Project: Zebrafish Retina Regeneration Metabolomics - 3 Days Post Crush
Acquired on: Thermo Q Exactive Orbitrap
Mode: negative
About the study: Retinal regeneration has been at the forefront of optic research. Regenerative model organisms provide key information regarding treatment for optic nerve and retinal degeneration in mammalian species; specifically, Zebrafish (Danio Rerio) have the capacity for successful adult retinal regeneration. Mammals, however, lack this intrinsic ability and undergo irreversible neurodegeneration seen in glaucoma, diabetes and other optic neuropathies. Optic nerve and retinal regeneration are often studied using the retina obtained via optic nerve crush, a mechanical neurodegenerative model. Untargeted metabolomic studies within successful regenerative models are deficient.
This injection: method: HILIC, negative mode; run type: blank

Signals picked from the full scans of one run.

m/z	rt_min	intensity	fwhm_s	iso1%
117.928	2.89	7.1e6	13	-
116.927	2.91	6.2e7	8	-
119.034	2.91	4.1e6	16	-
135.030	2.91	3.5e5	3	-
91.029	2.91	2.9e5	155	-
155.001	2.92	6.0e6	10	-
84.008	2.92	1.6e6	9	-
135.894	2.92	7.7e5	25	7
134.894	2.94	6.2e6	13	-
141.016	2.99	4.3e6	23	-
116.927	3.05	5.9e7	6	0
84.008	3.05	1.5e6	9	-
117.928	3.06	6.0e6	5	-
130.956	3.06	5.6e5	31	-
97.040	3.06	4.2e5	148	-
119.034	3.10	4.0e6	7	-
116.927	3.13	5.5e7	9	-
117.928	3.22	6.2e6	4	-
143.107	3.22	2.1e6	26	-
101.060	3.22	1.6e6	36	-
114.933	3.24	2.9e6	79	-
117.928	3.26	6.0e6	4	-
155.001	3.26	5.6e6	6	-
119.034	3.26	4.1e6	10	-
116.927	3.29	5.5e7	13	-
117.928	3.29	6.1e6	4	-
84.008	3.36	1.5e6	15	-
134.894	3.38	6.5e6	26	-
155.001	3.38	5.9e6	3	-
136.891	3.38	2.2e6	22	-
143.107	3.38	2.0e6	99	-
135.894	3.38	7.9e5	14	-
99.925	3.38	4.9e5	7	-
132.899	3.38	3.5e5	71	-
116.930	3.38	3.3e5	12	-
84.008	3.41	1.5e6	5	-
119.034	3.43	4.2e6	16	-
130.956	3.43	6.3e5	21	-
116.927	3.47	5.1e7	17	-
117.928	3.47	5.7e6	6	-
132.867	3.47	5.0e5	14	-
155.001	3.50	5.9e6	9	-
84.008	3.50	1.3e6	14	-
135.894	3.50	6.3e5	4	-
99.925	3.52	4.2e5	5	-
169.833	3.52	2.8e5	20	-
130.956	3.53	6.6e5	8	-
101.060	3.55	1.6e6	14	-
160.936	3.59	2.4e6	4	-
294.832	3.59	4.6e5	62	-
117.928	3.64	4.7e6	7	-
155.001	3.67	6.1e6	12	-
119.034	3.67	4.2e6	18	-
116.927	3.73	4.3e7	9	-
160.935	3.76	4.6e6	13	-
132.867	3.76	6.5e5	18	-
316.891	3.78	7.8e5	52	24
167.836	3.78	3.4e5	70	-
169.833	3.78	2.7e5	50	-
116.927	3.80	4.1e7	10	-
160.935	3.81	4.3e6	4	-
132.867	3.87	6.6e5	12	-
99.925	3.87	3.2e5	13	-
101.060	3.88	1.6e6	16	-
238.913	3.88	1.4e6	44	-
135.894	3.88	5.2e5	46	-
134.864	3.88	4.7e5	64	-
237.917	3.88	3.4e5	43	-
161.935	3.90	5.1e5	41	12
94.924	3.90	4.1e5	83	-
174.964	3.90	3.3e5	34	-
152.883	3.90	2.9e5	67	-
150.886	3.90	2.8e5	65	-
155.001	3.92	6.3e6	12	-
141.016	3.97	4.4e6	39	-
116.927	3.99	3.8e7	9	-
155.001	3.99	6.4e6	4	-
117.928	4.01	4.3e6	8	-
132.867	4.01	6.5e5	8	-
160.935	4.02	4.1e6	16	-
116.927	4.08	3.9e7	12	-
101.060	4.08	1.6e6	7	-
192.911	4.08	4.8e5	52	-
99.925	4.08	2.8e5	6	-
194.905	4.09	9.8e6	54	-
195.906	4.09	1.4e6	51	12
211.929	4.11	2.7e5	32	-
132.923	4.13	2.7e5	13	-
101.060	4.16	1.6e6	13	-
141.016	4.20	4.7e6	18	-
130.956	4.20	8.3e5	51	-
116.927	4.22	3.9e7	7	0
155.001	4.22	6.7e6	14	-
119.034	4.22	4.2e6	25	-
160.935	4.27	2.2e6	4	-
162.842	4.29	6.5e5	42	-
164.839	4.29	6.3e5	41	-
213.880	4.29	3.2e5	60	-
132.953	4.30	3.2e5	18	-
116.927	4.32	4.0e7	7	0
163.840	4.35	3.0e6	38	-
165.837	4.35	2.9e6	38	-
167.834	4.35	9.6e5	37	-
173.004	4.35	4.0e5	48	-
155.001	4.37	6.7e6	15	-
117.928	4.41	4.7e6	31	-
132.867	4.41	6.3e5	12	-
99.925	4.41	2.8e5	12	-
129.091	4.42	4.6e5	133	-
292.946	4.42	3.6e5	32	-
256.961	4.42	2.8e5	25	-
190.859	4.42	2.8e5	21	-
310.903	4.44	1.6e6	34	-
292.892	4.44	7.0e5	34	-
233.924	4.44	3.2e5	44	-
311.902	4.44	3.2e5	32	-
116.927	4.46	4.1e7	4	-
232.925	4.46	1.9e6	45	-
208.934	4.49	4.2e6	20	-
210.931	4.49	1.8e6	20	-
288.910	4.49	7.5e5	15	-
209.934	4.49	4.3e5	19	-
287.912	4.49	2.8e5	15	-
119.016	4.51	1.6e6	10	-
84.008	4.51	1.1e6	41	3
179.038	4.53	1.4e6	10	6
140.985	4.53	5.4e5	14	-
173.957	4.53	3.7e5	15	-
156.998	4.53	3.0e5	12	-
154.947	4.53	2.9e5	15	-
119.034	4.55	4.1e6	8	-
101.060	4.55	1.6e6	25	-
286.913	4.60	1.8e6	15	-
103.039	4.60	2.5e5	15	-
236.953	4.62	1.2e6	16	3
257.975	4.62	8.1e5	15	-
368.872	4.62	4.9e5	14	32
132.867	4.62	4.5e5	8	-
364.890	4.62	4.2e5	14	-
335.952	4.62	3.3e5	14	15
314.931	4.62	3.2e5	7	19
313.932	4.62	3.0e5	14	-
155.001	4.63	7.0e6	4	-
250.982	4.63	2.5e5	15	-
116.928	4.67	2.1e7	4	-
141.016	4.67	6.1e6	24	-
158.938	4.69	6.6e6	3	-
141.016	4.76	7.2e6	17	-
119.034	4.76	4.9e6	19	-
116.928	4.77	2.9e7	7	0
158.938	4.77	1.2e7	14	-
160.935	4.77	4.1e5	17	-
234.976	4.79	5.1e6	18	6
271.941	4.79	4.2e5	20	5
288.899	4.79	4.2e5	44	-
136.107	4.79	3.7e5	5	-
117.928	4.81	3.6e6	7	-
235.974	4.81	3.3e6	17	2
289.897	4.83	3.1e5	48	-
116.927	4.84	3.2e7	8	0
117.928	4.86	3.6e6	3	-
101.060	4.88	6.3e5	4	-
117.928	4.90	3.6e6	5	-
121.029	4.91	2.0e6	5	-
119.034	4.95	4.8e6	14	-
116.928	4.97	2.9e7	4	-
117.928	4.97	3.3e6	6	-
134.894	4.97	5.7e5	6	-
105.018	4.97	2.6e5	19	-
115.920	4.98	1.0e6	3	-
116.927	5.02	3.1e7	5	-
119.034	5.02	4.0e6	5	-
144.923	5.02	1.3e6	5	-
132.923	5.02	3.4e5	5	-
105.018	5.04	5.2e5	10	-
202.987	5.04	3.4e5	10	-
116.927	5.11	2.8e7	4	-
194.905	5.11	1.0e7	49	-
272.884	5.11	2.8e6	43	-
195.906	5.11	1.4e6	49	10
350.861	5.11	7.7e5	38	26
286.913	5.11	7.7e5	36	-
273.884	5.11	5.7e5	42	-
192.911	5.11	4.7e5	50	-
290.894	5.11	4.4e5	61	-
134.894	5.11	4.1e5	9	-
368.872	5.11	3.0e5	38	23
288.910	5.11	3.0e5	36	-
119.034	5.12	4.5e6	6	-
117.928	5.12	3.5e6	7	-
154.947	5.18	4.5e5	20	-
117.928	5.21	3.1e6	5	-
141.016	5.23	9.3e6	14	-
136.107	5.23	5.5e5	47	-
310.903	5.24	9.9e5	32	-
292.892	5.24	4.3e5	34	-
154.947	5.28	5.1e5	6	-
233.924	5.28	3.9e5	28	15
292.946	5.28	3.8e5	26	-
172.957	5.31	6.5e6	35	-
